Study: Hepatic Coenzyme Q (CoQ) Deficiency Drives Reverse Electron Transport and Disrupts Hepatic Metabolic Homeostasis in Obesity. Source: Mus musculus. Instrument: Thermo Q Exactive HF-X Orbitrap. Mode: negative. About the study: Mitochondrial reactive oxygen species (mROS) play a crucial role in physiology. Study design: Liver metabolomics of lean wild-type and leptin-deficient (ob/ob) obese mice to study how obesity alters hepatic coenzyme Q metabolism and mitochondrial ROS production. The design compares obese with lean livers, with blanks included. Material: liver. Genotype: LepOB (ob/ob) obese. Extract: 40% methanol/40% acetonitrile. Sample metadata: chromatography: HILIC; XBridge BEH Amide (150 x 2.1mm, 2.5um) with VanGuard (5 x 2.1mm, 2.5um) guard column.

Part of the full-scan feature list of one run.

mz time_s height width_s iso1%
268.996 209 6.7e4 12 -
208.986 209 6.6e4 14 -
174.002 209 5.6e4 7 -
123.056 209 5.1e4 36 -
193.009 209 4.3e4 11 -
284.821 209 4.2e4 14 -
205.003 209 4.0e4 11 -
307.002 209 3.6e4 9 -
145.051 209 3.5e4 9 -
262.990 209 3.5e4 11 -
281.849 209 3.1e4 9 -
303.896 209 2.8e4 9 -
280.067 209 2.7e4 10 -
516.984 209 2.6e4 7 -
281.051 209 2.5e4 14 -
263.041 209 2.0e4 7 -
217.062 209 2.0e4 10 -
177.957 210 2.1e5 9 -
240.978 210 2.1e5 7 -
129.017 210 1.9e5 14 -
329.017 210 1.8e5 11 10
279.851 210 1.5e5 10 -
277.024 210 1.2e5 7 -
221.012 210 1.2e5 7 -
329.911 210 1.2e5 9 -
211.020 210 1.2e5 11 -
179.955 210 1.2e5 9 -
331.909 210 1.1e5 7 -
299.900 210 1.0e5 11 -
215.054 210 9.9e4 9 -
301.898 210 9.8e4 10 -
359.027 210 9.0e4 9 -
146.983 210 8.9e4 12 -
241.031 210 8.8e4 9 -
283.041 210 7.7e4 7 -
185.043 210 7.1e4 12 -
335.034 210 6.3e4 11 -
212.966 210 6.1e4 11 -
313.052 210 6.1e4 6 -
389.038 210 5.9e4 6 -
441.030 210 5.6e4 7 -
365.044 210 4.8e4 6 -
211.927 210 4.0e4 9 -
186.046 210 4.0e4 6 -
323.034 210 3.2e4 9 -
333.907 210 3.2e4 7 -
148.980 210 3.2e4 11 -
185.012 210 2.4e4 11 -
233.002 210 2.3e4 11 -
144.982 210 2.2e4 10 -
148.991 210 2.0e4 8 -
316.984 210 1.9e4 12 -
236.977 210 1.7e4 13 -
239.060 210 1.7e4 17 -
216.971 210 1.6e4 14 -
248.925 211 1.0e5 6 -
250.922 211 6.2e4 6 -
350.999 211 5.0e4 13 -
493.023 211 4.6e4 13 -
245.002 211 3.6e4 6 -
275.013 211 3.3e4 15 -
234.981 211 3.2e4 6 -
190.994 211 2.9e4 10 -
202.937 211 2.2e4 6 -
357.016 211 1.9e4 12 -
123.020 211 1.7e4 35 -
89.040 213 9.0e4 10 -
181.917 213 4.7e4 6 -
200.939 213 3.4e4 10 -
293.023 213 2.5e4 14 -
433.002 214 2.0e4 14 -
180.943 216 4.4e4 13 -
121.030 217 1.5e5 19 -
256.809 217 2.3e4 27 -
223.082 219 5.8e4 7 -
130.051 220 1.3e5 8 -
181.917 220 6.0e4 10 -
163.061 220 5.7e4 7 -
141.048 220 5.1e4 8 -
103.957 221 1.5e5 15 -
116.973 221 8.4e4 24 -
232.979 221 5.7e4 19 -
88.040 221 4.3e4 6 -
414.096 221 3.0e4 11 -
181.960 221 1.7e4 42 -
161.885 221 1.7e4 7 -
421.002 223 5.7e4 38 -
254.811 223 1.6e4 37 -
127.001 224 5.7e4 84 -
118.970 224 2.6e4 42 -
142.999 225 1.2e5 13 -
180.942 225 6.0e4 21 -
208.986 225 4.7e4 24 -
302.055 225 4.6e4 8 -
387.026 225 4.4e4 82 -
141.108 225 3.3e4 9 -
140.925 225 3.0e4 14 -
414.985 225 2.4e4 35 -
134.951 225 2.0e4 9 -
118.927 225 2.0e4 55 -
132.952 225 1.7e4 20 -
252.890 225 1.6e4 33 -
182.922 227 4.9e4 19 -
123.056 227 4.5e4 11 -
285.086 227 3.4e4 8 -
84.009 227 2.9e4 74 -
201.855 227 2.9e4 98 -
155.947 227 2.1e4 47 -
217.062 227 2.0e4 32 -
139.916 228 2.8e4 18 -
332.660 228 2.7e4 28 -
248.848 228 2.4e4 31 -
496.988 228 1.6e4 11 -
141.047 229 5.3e4 16 -
368.977 231 3.8e4 42 -
141.079 231 2.2e4 38 -
336.964 231 2.0e4 25 -
105.955 232 7.5e4 8 -
123.056 232 6.9e4 7 -
345.016 232 6.8e4 41 -
273.886 232 6.4e4 25 -
232.979 232 6.0e4 33 -
174.955 232 5.5e4 24 -
140.986 232 5.5e4 9 -
258.987 232 2.9e4 34 -
356.955 232 2.4e4 31 -
330.663 232 2.3e4 41 -
416.976 232 2.1e4 33 -
427.019 232 1.9e4 32 -
338.774 232 1.7e4 9 -
360.820 232 1.7e4 15 -
255.770 232 1.7e4 35 -
103.957 233 1.7e5 12 -
204.064 233 3.3e4 8 -
328.078 233 2.0e4 9 -
270.850 233 1.8e4 21 -
117.056 233 1.6e4 45 -
248.054 233 1.6e4 11 -
246.075 235 1.8e5 9 16
76.970 235 1.7e5 26 -
114.921 235 1.6e5 44 -
137.918 235 5.6e4 40 -
182.922 235 4.8e4 8 -
147.045 235 3.7e4 8 -
322.061 235 1.8e4 11 -
154.948 236 2.1e5 29 -
182.955 236 1.8e5 80 -
246.981 236 1.7e5 46 -
256.996 236 1.7e5 43 -
180.924 236 1.7e5 52 -
179.919 236 1.7e5 76 -
305.023 236 1.5e5 83 -
121.030 236 1.5e5 15 -
338.999 236 1.2e5 42 -
82.030 236 1.1e5 60 -
160.908 236 9.8e4 42 -
173.958 236 9.4e4 39 -
181.917 236 7.6e4 17 -
322.967 236 7.2e4 46 -
404.971 236 5.9e4 41 -
117.929 236 5.8e4 68 -
254.961 236 5.5e4 41 -
138.965 236 5.0e4 78 -
92.977 236 4.3e4 80 -
444.963 236 4.0e4 23 -
251.839 236 3.9e4 42 -
135.929 236 3.9e4 41 -
332.982 236 3.5e4 32 -
203.853 236 3.3e4 50 -
184.919 236 3.2e4 39 -
99.009 236 3.0e4 34 -
202.988 236 2.9e4 26 -
114.934 236 2.8e4 92 -
434.949 236 2.6e4 44 -
336.776 236 2.5e4 32 -
140.956 236 2.4e4 26 -
216.946 236 2.4e4 34 -
132.812 236 1.7e4 34 -
334.658 236 1.7e4 23 -
178.980 236 1.6e4 22 -
263.013 237 7.6e4 42 -
328.984 237 7.4e4 46 -
140.987 237 5.8e4 16 -
414.096 237 3.8e4 8 -
192.879 237 1.9e4 41 -
142.012 237 1.8e4 31 -
153.031 237 1.8e4 9 -
193.035 237 1.6e4 8 -
142.996 239 5.9e4 38 -
111.020 239 5.6e4 8 -
155.010 239 5.0e4 7 -
236.953 239 4.7e4 82 -
362.960 239 4.5e4 44 -
195.045 239 3.8e4 5 -
134.837 239 3.1e4 23 -
139.915 239 1.6e4 60 -
450.980 240 1.7e4 22 -
156.998 241 1.7e4 53 -
160.062 243 1.0e5 7 -
116.973 243 7.2e4 18 -
176.817 243 6.0e4 87 -
182.922 243 5.5e4 9 -
141.048 243 5.1e4 17 -
152.996 243 4.7e4 8 -
115.004 243 3.2e4 13 -
224.024 243 2.2e4 66 -
181.917 244 5.7e4 11 -
132.841 244 3.4e4 31 -
170.080 247 5.8e4 11 -
288.077 247 5.0e4 10 -
174.955 247 4.3e4 19 -
294.094 247 3.0e4 8 -
134.895 247 2.9e4 23 -
283.164 247 2.8e4 8 -
188.046 247 2.8e4 10 -
130.051 247 2.8e4 5 -
370.080 247 2.5e4 7 -
252.083 247 2.5e4 8 -
132.896 247 2.4e4 23 -
214.070 247 2.2e4 10 -
268.851 247 2.0e4 61 -
318.055 247 1.7e4 8 -
328.069 247 1.6e4 8 -
75.009 248 2.1e5 7 -
116.035 248 1.3e5 7 -
180.943 248 5.0e4 14 -
192.912 248 1.7e4 75 -
182.922 249 4.9e4 11 -
157.012 249 3.7e4 7 -
411.123 249 3.3e4 6 -
215.104 249 2.4e4 7 -
98.972 251 4.9e4 7 -
159.030 251 4.3e4 6 -
144.030 251 2.6e4 8 -
126.020 251 1.8e4 7 -
138.023 252 9.7e4 8 -
146.966 252 2.5e4 13 -
176.984 254 1.3e5 50 -
139.026 254 4.4e4 6 -
428.932 254 3.2e4 11 -
468.924 254 2.1e4 19 -
198.966 254 1.8e4 42 -
143.991 254 1.8e4 45 -
510.935 254 1.6e4 10 -
346.929 255 5.3e4 13 -
386.921 255 3.6e4 13 -
214.985 255 1.6e4 7 -
154.018 256 2.1e5 6 -
116.935 256 1.9e5 7 -
127.897 256 1.4e5 17 -
286.974 256 8.5e4 46 -
214.833 256 6.7e4 7 -
212.835 256 6.6e4 7 -
240.964 256 5.6e4 48 -
304.918 256 4.4e4 10 -
144.976 256 3.6e4 14 -
370.890 256 3.0e4 7 -
185.013 256 2.9e4 9 -
216.831 256 2.1e4 9 -
452.893 256 2.1e4 13 -
220.945 256 1.6e4 10 -
188.940 258 1.8e5 7 -
270.943 258 1.7e5 10 -
132.982 258 1.6e5 10 -
162.960 258 1.6e5 7 -
228.932 258 1.6e5 8 -
217.083 258 1.2e5 6 -
100.986 258 1.2e5 7 -
310.935 258 1.0e5 10 -
90.971 258 7.9e4 9 -
294.904 258 7.0e4 8 -
280.957 258 6.5e4 14 -
352.946 258 5.9e4 14 -
376.907 258 5.3e4 8 -
334.896 258 4.4e4 6 -
182.989 258 3.9e4 9 -
264.926 258 3.8e4 7 -
198.954 258 3.8e4 7 -
392.938 258 3.6e4 10 -
163.025 258 3.4e4 7 -
400.868 258 3.0e4 6 -
134.973 258 2.7e4 17 -
458.910 258 2.4e4 10 -
416.899 258 2.4e4 7 -
410.882 258 1.7e4 9 -
286.917 258 1.6e4 13 -
118.897 258 1.6e4 6 -
165.034 259 1.8e5 6 -
196.994 259 1.1e5 49 -
87.045 259 8.7e4 41 -
114.902 259 8.1e4 25 -
205.833 259 8.0e4 14 -
173.958 259 7.1e4 11 -
232.925 259 6.6e4 49 -
95.980 259 6.2e4 51 -
206.031 259 6.0e4 10 -
195.906 259 5.4e4 72 -
116.035 259 5.1e4 7 -
173.009 259 4.6e4 7 -
174.955 259 4.1e4 6 -
98.025 259 2.9e4 7 -
207.830 259 2.7e4 17 -
130.015 259 1.7e4 48 -
76.970 261 2.0e5 15 -
203.835 261 9.6e4 16 -
204.088 261 9.1e4 7 -
149.046 261 9.0e4 7 -
155.046 261 4.9e4 5 -
116.900 261 2.9e4 50 -
272.883 261 2.8e4 49 -
113.025 261 2.6e4 8 -
177.041 261 2.5e4 16 -
163.061 261 2.2e4 6 -
215.129 261 2.1e4 5 -
310.997 262 1.8e5 7 -
261.029 262 1.8e5 7 -
139.051 262 1.3e5 5 -
376.969 262 1.0e5 5 -
246.003 262 8.2e4 5 -
143.916 262 8.1e4 25 -
207.990 262 4.6e4 7 -
194.068 262 2.9e4 8 -
181.966 262 2.7e4 7 -
96.977 264 1.5e5 5 -
82.030 264 1.4e5 36 -
252.066 264 1.4e5 8 -
87.045 264 8.2e4 5 -
195.051 264 5.1e4 37 -
545.010 264 3.0e4 10 -
379.941 264 2.7e4 10 -
222.098 264 2.3e4 10 -
125.899 265 2.0e5 26 -
316.034 265 1.7e5 29 -
543.015 265 1.6e5 14 -
123.957 265 1.4e5 9 -
236.759 265 9.2e4 25 -
668.030 265 8.7e4 8 -
771.065 265 7.8e4 10 -
238.877 265 7.5e4 18 -
793.047 265 6.8e4 10 -
165.019 265 5.6e4 30 -
146.908 265 5.2e4 52 -
182.922 265 5.1e4 12 -
123.946 265 4.9e4 12 -
345.098 265 4.7e4 14 -
273.886 265 4.6e4 33 -
347.113 265 4.3e4 15 -
99.926 265 4.2e4 33 -
648.044 265 3.5e4 7 -
134.895 265 3.1e4 19 -
315.051 265 3.0e4 15 -
940.046 265 3.0e4 8 -
81.046 265 2.9e4 8 -
138.020 265 2.8e4 59 -
99.972 265 2.4e4 38 -
150.112 265 1.9e4 8 -
180.935 265 1.7e4 37 -
166.984 265 1.6e4 50 -
124.058 266 1.1e5 9 -
147.020 266 8.3e4 102 -
106.981 266 7.2e4 14 -
298.024 266 6.7e4 18 -
396.019 266 6.6e4 10 -
81.953 266 6.4e4 10 -
236.879 266 5.5e4 46 -
208.006 266 4.8e4 12 -
119.062 266 2.9e4 11 -
200.119 266 2.4e4 99 -
169.062 266 1.8e4 11 -
221.985 266 1.6e4 11 -
124.083 267 1.7e5 9 -
646.048 267 1.3e5 8 -
124.057 267 1.3e5 7 -
624.066 267 1.1e5 7 -
129.092 267 8.8e4 121 -
749.083 267 7.8e4 7 -
896.080 267 6.0e4 7 -
501.047 267 4.3e4 7 -
918.062 267 4.1e4 6 -
815.028 267 3.6e4 10 -
148.907 267 3.0e4 40 -
240.876 267 1.9e4 17 -
124.594 267 1.6e4 6 -
149.108 268 1.5e5 60 -
124.084 268 8.0e4 8 -
157.872 268 7.1e4 14 -
223.933 268 4.2e4 9 -
124.069 268 4.1e4 5 -
272.004 268 3.7e4 12 -
140.925 268 2.9e4 10 -
250.022 268 2.8e4 9 -
141.109 268 1.9e4 5 -
123.425 268 1.6e4 6 -
121.030 270 1.7e5 18 -
123.983 270 1.6e5 9 -
145.062 270 4.7e4 14 -
616.131 270 1.8e4 8 -
123.957 271 9.7e4 9 -
124.029 271 3.7e4 11 -
176.093 272 2.0e5 9 9
